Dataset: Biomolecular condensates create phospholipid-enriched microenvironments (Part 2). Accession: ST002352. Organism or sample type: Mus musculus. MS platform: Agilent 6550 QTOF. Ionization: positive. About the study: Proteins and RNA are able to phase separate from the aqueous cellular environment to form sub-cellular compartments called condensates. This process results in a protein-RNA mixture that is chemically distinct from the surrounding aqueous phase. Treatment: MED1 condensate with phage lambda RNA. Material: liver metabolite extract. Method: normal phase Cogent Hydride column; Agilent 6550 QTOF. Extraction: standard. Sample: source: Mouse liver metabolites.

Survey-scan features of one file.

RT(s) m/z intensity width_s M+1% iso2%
549 148.1 1.5e5 10 - -
549 262.1 9.5e4 18 - -
550 727.5 1.6e5 11 38 -
550 728.0 1.2e5 11 16 -
552 282.1 6.6e4 20 - -
554 740.5 4.0e5 13 34 9
554 134.0 3.0e5 8 - -
554 180.1 1.8e5 8 - -
554 379.2 9.2e4 13 - -
554 88.0 8.6e4 8 - -
555 131.1 8.4e4 40 - -
555 205.1 5.8e4 11 - -
556 402.2 2.3e5 8 21 9
557 118.1 1.9e6 9 5 -
557 348.1 1.7e5 6 16 -
557 231.1 8.6e4 8 - -
557 368.1 6.0e4 9 - -
558 72.1 3.1e5 9 5 -
559 355.0 1.4e5 9 12 -
559 357.0 8.1e4 9 25 -
559 622.4 7.0e4 9 38 -
559 359.0 5.1e4 9 25 -
561 251.1 1.9e5 6 10 -
561 378.1 5.1e4 7 - -
562 274.2 2.2e5 7 16 -
563 749.5 1.2e5 12 39 -
564 470.1 1.0e6 9 18 7
564 220.1 3.9e5 12 9 -
564 321.1 1.2e5 21 15 -
564 750.0 9.6e4 13 17 -
565 114.1 3.6e5 8 6 -
565 310.1 2.2e5 16 14 -
565 292.1 5.6e4 22 - -
566 349.0 5.7e5 16 14 -
566 351.0 2.3e5 15 15 15
566 697.0 5.9e4 14 37 -
568 148.1 4.1e5 6 7 -
568 261.1 7.1e4 9 - -
570 446.3 2.3e5 9 20 -
572 371.1 1.6e5 18 - -
